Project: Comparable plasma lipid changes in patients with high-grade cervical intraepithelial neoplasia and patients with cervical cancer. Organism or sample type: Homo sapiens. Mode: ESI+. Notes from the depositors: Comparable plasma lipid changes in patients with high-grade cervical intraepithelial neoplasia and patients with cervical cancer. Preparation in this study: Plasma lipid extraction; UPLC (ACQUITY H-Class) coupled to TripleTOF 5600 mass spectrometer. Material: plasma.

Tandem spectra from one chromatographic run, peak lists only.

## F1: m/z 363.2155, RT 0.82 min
strong (>30%): 363.2101 363.2182
medium (5-30%): 280.9641 346.0025

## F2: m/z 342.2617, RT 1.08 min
strong (>30%): 59.0646 342.2647
medium (5-30%): 85.0325 325.3068

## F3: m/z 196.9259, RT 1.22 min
strong (>30%): 113.0336 113.0396 152.9279 155.0792
medium (5-30%): 69.0748

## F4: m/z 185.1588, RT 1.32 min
strong (>30%): 185.1556 185.1614
medium (5-30%): 58.0772 100.1175 102.0066 102.9663 143.0815 144.0346 144.0481 167.1025

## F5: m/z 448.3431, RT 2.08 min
strong (>30%): 448.3385 448.3445
medium (5-30%): 59.0623 83.0905 88.1110 106.0762 149.0216 149.0320 167.0368 168.0353 190.0868 253.0290 297.3109 302.9086 307.1999 308.1888 308.2086 332.9216 340.2104

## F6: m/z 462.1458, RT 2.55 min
strong (>30%): 445.1047 445.1136 445.1285 462.1392 462.1483
medium (5-30%): 341.0112 341.0164 429.0746 429.0892 429.1039 445.1404

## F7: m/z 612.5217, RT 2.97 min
strong (>30%): 577.4656 577.4724 577.4826 595.4799 595.4868 595.4972 595.5041 595.5144 612.5150 612.5220 612.5289
medium (5-30%): 435.3426 577.4554 595.4627

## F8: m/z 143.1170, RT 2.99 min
strong (>30%): 143.1136 143.1170 143.1204
medium (5-30%): 59.0612 83.0017 84.0761 84.0826 84.0852 101.0045 101.1053 101.1082

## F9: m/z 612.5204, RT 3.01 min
strong (>30%): 577.4835 595.4740 595.4809 595.4878 595.4947 595.5051 595.5189 612.5125 612.5229
medium (5-30%): 577.4598 577.4666 577.4767 577.4971

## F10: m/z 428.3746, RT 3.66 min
strong (>30%): 428.3696 428.3755
weak (<5%): 59.0635 85.0298

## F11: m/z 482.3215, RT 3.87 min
strong (>30%): 341.2958 341.3036 341.3088 482.3196
medium (5-30%): 283.1707 465.3708 465.3769

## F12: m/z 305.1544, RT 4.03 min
strong (>30%): 305.1534
medium (5-30%): 59.0681 199.1716 200.1738 222.9607 288.2170

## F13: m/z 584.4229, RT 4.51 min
strong (>30%): 584.4208 584.4310
medium (5-30%): 492.3538 504.3613
weak (<5%): 119.0835

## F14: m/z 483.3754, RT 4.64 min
strong (>30%): 483.3716 483.3778
medium (5-30%): 466.3797 474.8484 474.8577 474.8700 475.3535

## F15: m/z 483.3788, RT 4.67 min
strong (>30%): 483.3741 483.3804
medium (5-30%): 474.8479 474.8571 474.8633 474.8725 475.3745
weak (<5%): 59.0633

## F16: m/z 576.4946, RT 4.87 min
strong (>30%): 279.2286 279.2333 576.4963
medium (5-30%): 261.2241 279.2215 279.2381 559.4552 559.4652 559.4753 559.4920

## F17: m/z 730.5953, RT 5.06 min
strong (>30%): 730.5955 730.6031
medium (5-30%): 267.1694 328.9355 606.9440 608.7797 613.2991 619.9230 627.0494 627.0955 642.8925 668.7802 713.5526

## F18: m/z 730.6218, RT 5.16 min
strong (>30%): 730.6176 730.6252
medium (5-30%): 266.1606 625.1785 626.8329 668.7538 669.0096 670.3515 671.3323 686.7994 686.8661 686.9364

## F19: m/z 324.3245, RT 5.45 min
strong (>30%): 324.3243
medium (5-30%): 205.0830 223.1105 279.1507 307.1758

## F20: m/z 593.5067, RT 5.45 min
strong (>30%): 584.9265 593.5040 593.5143

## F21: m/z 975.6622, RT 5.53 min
strong (>30%): 975.6507
medium (5-30%): 869.7597 931.8019
weak (<5%): 59.0689 966.2380 966.4532

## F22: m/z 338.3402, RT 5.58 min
strong (>30%): 338.3374 338.3426
medium (5-30%): 59.0614 59.0658 59.0723 135.1191 280.1691 303.3102 321.3111

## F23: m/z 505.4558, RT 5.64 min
strong (>30%): 59.0613 496.8750 496.8845 505.4594

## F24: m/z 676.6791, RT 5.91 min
strong (>30%): 338.3314 338.3418 339.3405 339.3457 339.3561 676.6695 676.6805 676.6879
medium (5-30%): 339.3639

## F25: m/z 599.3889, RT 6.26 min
strong (>30%): 599.3834 599.3972
medium (5-30%): 539.1993

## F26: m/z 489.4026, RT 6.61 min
strong (>30%): 489.4076
medium (5-30%): 59.0624 59.0689
weak (<5%): 59.0581 193.1733 303.1868 338.9037 360.8308 367.8236 385.0016 385.8698 402.8466 406.2283 427.8230 427.9311

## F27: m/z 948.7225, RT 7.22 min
strong (>30%): 948.7131
medium (5-30%): 948.7349
weak (<5%): 553.8613 724.2171 867.8707 874.7605 876.4537

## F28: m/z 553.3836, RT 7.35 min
strong (>30%): 553.3792 553.3892
medium (5-30%): 536.4568
weak (<5%): 85.1028 459.2646 465.0478 468.9652 491.1505 509.0969

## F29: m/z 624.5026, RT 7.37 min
strong (>30%): 624.4948 624.5018
medium (5-30%): 60.0611

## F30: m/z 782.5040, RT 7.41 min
strong (>30%): 782.4998 782.5116
medium (5-30%): 184.0693 697.4941 697.5240 720.5101

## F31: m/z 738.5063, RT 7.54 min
strong (>30%): 738.5030 738.5107
medium (5-30%): 184.0846 481.9967 597.5061 599.4521 620.2502 623.4741

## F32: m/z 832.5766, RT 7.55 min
strong (>30%): 832.5532 832.5655 832.5777
medium (5-30%): 832.2638 832.4839 832.4962 832.5084 832.5206 832.5981 832.6266 832.6348 832.6429 832.6511 832.6592 833.0099

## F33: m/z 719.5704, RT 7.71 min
strong (>30%): 719.5661 719.5737
medium (5-30%): 184.0731 638.1829 650.6825 657.9142 658.1534 668.1153 668.9665 675.8397

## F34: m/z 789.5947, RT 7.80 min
strong (>30%): 731.5188 731.5303 731.5417 731.5532 789.5893 789.5972 789.6052
medium (5-30%): 731.5112 731.5609 731.5685

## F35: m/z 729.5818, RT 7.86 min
strong (>30%): 729.5748 729.5825 729.5901
medium (5-30%): 184.0768

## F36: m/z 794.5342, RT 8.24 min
strong (>30%): 783.5669 794.5327 794.5406
medium (5-30%): 782.5547 783.5748 784.5639 785.5694

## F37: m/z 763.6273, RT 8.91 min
strong (>30%): 705.5435 705.5585 705.5660 705.5735 705.5848 705.5923 763.6239 763.6317
medium (5-30%): 184.0771 704.5605 706.5346 706.5496

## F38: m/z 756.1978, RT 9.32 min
strong (>30%): 60.0867 125.0004 184.0695 730.6130 732.5428

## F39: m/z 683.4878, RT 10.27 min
strong (>30%): 666.4405 666.4514 666.4623 666.4769 683.4832 683.4905 683.4979
medium (5-30%): 610.3952 665.4888 665.8278 666.4258 666.4332 666.4879 666.5061

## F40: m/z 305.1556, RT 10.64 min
strong (>30%): 305.1583
medium (5-30%): 59.0517 64.9816 200.1697 288.2242
